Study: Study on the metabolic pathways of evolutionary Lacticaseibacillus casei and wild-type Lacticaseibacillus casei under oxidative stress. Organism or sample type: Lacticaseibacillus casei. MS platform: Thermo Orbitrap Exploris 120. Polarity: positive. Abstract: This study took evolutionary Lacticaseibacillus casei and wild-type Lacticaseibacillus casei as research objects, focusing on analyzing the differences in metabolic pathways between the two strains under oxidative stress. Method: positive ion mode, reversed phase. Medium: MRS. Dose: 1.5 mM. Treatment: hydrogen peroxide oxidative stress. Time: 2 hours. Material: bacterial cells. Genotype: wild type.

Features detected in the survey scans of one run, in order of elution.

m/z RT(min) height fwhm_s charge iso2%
636.3156 3.61 2.3e6 3 2 -
732.3929 3.61 1.3e7 2 1 11
838.4457 3.61 7.4e6 3 1 13
340.1867 3.61 4.9e6 3 1 -
490.2660 3.61 3.9e6 2 - -
686.8650 3.61 2.2e6 3 2 -
530.3176 3.62 1.3e7 3 1 6
413.2383 3.62 2.9e6 4 2 -
605.2931 3.62 2.6e6 2 1 -
301.1288 3.62 2.2e6 2 2 -
302.1294 3.62 2.1e6 1 - -
70.1502 3.62 1.9e6 1 - -
513.2904 3.62 8.6e6 2 - -
572.2880 3.62 5.8e6 3 2 -
393.2244 3.62 5.7e6 2 1 -
738.4039 3.62 4.4e6 3 1 -
585.2883 3.62 4.4e6 2 1 -
344.2544 3.63 1.5e7 3 1 -
72.0425 3.63 1.1e7 1 - -
342.6358 3.63 2.3e6 2 - -
70.1507 3.63 5.9e6 2 - -
364.2232 3.63 4.7e6 2 1 -
483.2867 3.63 4.0e6 5 2 -
72.1540 3.63 3.5e6 2 - -
343.1396 3.63 3.1e6 2 2 -
344.1404 3.63 2.4e6 2 - -
160.0968 3.64 9.7e6 2 1 -
324.6937 3.64 4.0e6 2 - -
114.0913 3.64 3.5e6 2 - -
81.5206 3.64 2.2e6 4 - -
435.2510 3.64 7.3e6 3 2 -
886.5227 3.64 2.5e6 2 1 -
443.7646 3.64 2.2e6 3 2 -
142.0863 3.64 2.1e6 2 - -
357.2146 3.65 6.4e6 2 2 -
174.1124 3.65 3.5e6 2 - -
885.4633 3.65 3.5e6 3 2 -
518.3535 3.65 8.1e6 2 1 -
495.2777 3.65 4.1e6 2 - -
603.3141 3.65 3.9e6 3 1 -
315.1563 3.65 2.0e6 2 - -
366.2024 3.66 3.1e6 4 - -
75.0422 3.66 2.7e6 1 - -
324.1429 3.66 2.7e6 2 - -
323.1420 3.66 2.6e6 2 2 -
617.3319 3.66 2.4e6 2 - -
70.7132 3.66 2.3e6 2 - -
408.2131 3.66 2.1e6 4 - -
553.3345 3.66 1.5e7 3 1 7
629.3146 3.66 3.3e6 2 1 -
568.7655 3.66 2.8e6 3 - -
322.6384 3.66 2.4e6 2 - -
886.4673 3.66 2.4e6 3 1 -
501.2686 3.66 2.2e6 2 2 -
557.3168 3.67 1.3e7 3 1 9
76.9343 3.67 1.1e7 2 - -
336.1918 3.67 1.0e7 3 1 -
349.1845 3.67 5.2e6 2 2 -
465.7774 3.67 4.9e6 2 2 -
75.0425 3.67 4.8e6 1 - -
77.0458 3.67 3.7e6 2 - -
365.1526 3.67 3.2e6 2 2 -
930.5479 3.67 3.1e6 3 1 -
413.2759 3.67 2.9e6 2 - -
524.3443 3.67 2.8e6 3 - -
366.1536 3.67 2.5e6 2 2 -
364.6491 3.67 2.4e6 2 1 -
350.2074 3.67 2.3e6 3 - -
415.7107 3.67 2.2e6 2 2 -
360.7221 3.67 2.0e6 1 - -
620.2929 3.67 1.9e6 2 - -
752.9223 3.67 1.2e7 3 2 -
355.2200 3.67 1.1e7 2 2 -
621.3351 3.67 1.0e7 3 2 -
357.6978 3.67 5.3e6 2 2 -
659.3402 3.67 5.3e6 2 1 -
330.1736 3.67 2.6e6 2 2 -
579.2993 3.67 2.5e6 2 1 -
232.1179 3.67 2.4e6 2 - -
602.3752 3.67 2.3e6 2 - -
72.4902 3.68 9.0e6 1 - -
553.7838 3.68 2.6e6 2 - -
553.2803 3.68 2.0e6 3 - -
487.7907 3.68 9.2e6 3 2 -
496.3039 3.68 7.0e6 3 2 -
394.1972 3.68 7.0e6 2 1 -
70.5985 3.68 4.6e6 1 - -
877.4649 3.68 4.1e6 3 2 -
618.2600 3.68 3.7e6 4 1 -
601.3143 3.68 3.0e6 2 2 -
344.6515 3.68 2.4e6 2 - -
974.5745 3.68 2.3e6 3 1 -
329.1871 3.68 7.0e6 2 2 -
451.7346 3.68 4.8e6 2 2 -
81.8259 3.68 4.7e6 1 - -
902.4627 3.68 4.2e6 2 1 -
337.7003 3.68 4.2e6 2 - -
453.3439 3.68 3.1e6 2 1 -
335.2227 3.68 3.0e6 2 2 -
345.1551 3.68 3.0e6 2 - -
673.3415 3.68 2.9e6 2 1 -
346.1561 3.68 2.2e6 2 - -
75.6051 3.68 2.0e6 2 - -
562.3797 3.69 8.8e6 2 1 -
227.1752 3.69 2.9e6 3 - -
957.5491 3.69 2.4e6 1 - -
764.4652 3.69 1.3e7 2 1 12
371.1975 3.69 8.9e6 2 2 -
81.8262 3.69 7.0e6 1 - -
382.7355 3.69 6.5e6 2 2 -
539.3034 3.69 5.6e6 2 - -
391.2488 3.69 5.1e6 2 2 -
433.2445 3.69 3.8e6 3 1 -
387.1655 3.69 2.9e6 2 2 -
386.6623 3.69 2.9e6 2 - -
79.9343 3.69 2.7e6 2 - -
388.1666 3.69 2.6e6 2 - -
461.2357 3.69 2.5e6 2 - -
277.1546 3.69 2.0e6 2 - -
405.2647 3.69 2.0e6 2 - -
741.3884 3.70 1.4e7 2 1 10
518.3184 3.70 1.1e7 3 2 -
380.2158 3.70 3.4e6 2 - -
623.3253 3.70 2.8e6 2 1 -
81.9377 3.70 2.4e6 2 - -
601.3430 3.70 1.5e7 3 1 6
174.1124 3.70 9.1e6 2 - -
646.4013 3.70 2.3e6 2 - -
420.2459 3.70 2.2e6 3 2 -
376.2231 3.71 1.0e7 4 - -
460.7342 3.71 3.3e6 3 - -
689.4343 3.71 3.2e6 2 - -
441.3073 3.71 3.0e6 6 1 -
535.3038 3.71 2.5e6 4 2 -
715.3879 3.71 2.5e6 3 1 -
86.0964 3.71 2.1e6 7 - -
520.7948 3.71 2.0e6 2 2 -
77.3823 3.71 9.8e6 2 - -
351.2001 3.71 7.8e6 2 2 -
631.8187 3.71 3.6e6 3 2 -
77.4938 3.71 3.2e6 2 - -
385.2671 3.71 3.0e6 2 2 -
75.4904 3.71 2.7e6 2 - -
342.2024 3.71 2.4e6 4 - -
751.3663 3.72 1.3e7 3 1 14
362.7381 3.72 9.5e6 2 2 -
376.1869 3.72 7.0e6 2 2 -
439.2915 3.72 3.4e6 6 1 -
367.1683 3.72 2.4e6 2 2 -
371.2510 3.72 2.3e6 3 2 -
401.7240 3.72 1.3e7 2 2 -
413.2620 3.72 1.2e7 2 2 -
404.7488 3.72 1.2e7 2 2 -
359.7134 3.72 1.0e7 2 - -
785.4145 3.72 9.6e6 2 1 -
808.4914 3.72 9.2e6 2 1 -
393.2109 3.72 8.8e6 2 2 -
86.7181 3.72 4.2e6 2 - -
442.2590 3.72 3.8e6 3 2 -
409.1789 3.72 3.6e6 2 - -
489.7844 3.72 3.6e6 3 2 -
318.1815 3.72 2.8e6 2 - -
550.2626 3.72 2.3e6 3 - -
557.8178 3.72 2.2e6 5 - -
368.1691 3.72 2.1e6 1 - -
606.4063 3.73 8.6e6 2 1 -
316.1292 3.73 5.0e6 2 1 -
358.2699 3.73 4.6e6 2 1 -
383.2466 3.73 4.6e6 2 2 -
378.2379 3.73 4.4e6 4 - -
583.3296 3.73 4.1e6 2 - -
542.8080 3.73 3.6e6 3 1 -
323.1883 3.73 3.5e6 2 - -
534.2948 3.73 3.2e6 2 2 -
427.2772 3.73 2.5e6 1 - -
408.6757 3.73 2.2e6 2 - -
366.6650 3.73 2.1e6 3 - -
687.3330 3.73 1.2e7 2 2 -
464.2726 3.73 6.2e6 3 2 -
374.1709 3.73 3.2e6 2 - -
460.3116 3.73 2.9e6 3 - -
472.7855 3.73 2.6e6 2 - -
565.8264 3.73 2.6e6 3 2 -
690.4278 3.73 2.4e6 1 - -
667.3511 3.73 2.3e6 2 - -
393.2646 3.74 1.3e7 2 2 -
568.2987 3.74 2.8e6 2 - -
373.2134 3.74 8.6e6 2 2 -
579.3302 3.74 3.8e6 6 - -
390.1825 3.74 2.1e6 1 - -
84.2680 3.74 2.0e6 2 - -
768.4967 3.75 1.5e7 2 1 13
407.7314 3.75 1.1e7 2 2 -
381.7266 3.75 1.1e7 2 - -
384.7513 3.75 9.7e6 2 2 -
423.7372 3.75 9.5e6 2 2 -
745.4197 3.75 9.4e6 2 1 12
426.7619 3.75 9.1e6 2 2 -
852.5175 3.75 5.8e6 2 1 -
564.8209 3.75 5.0e6 3 2 -
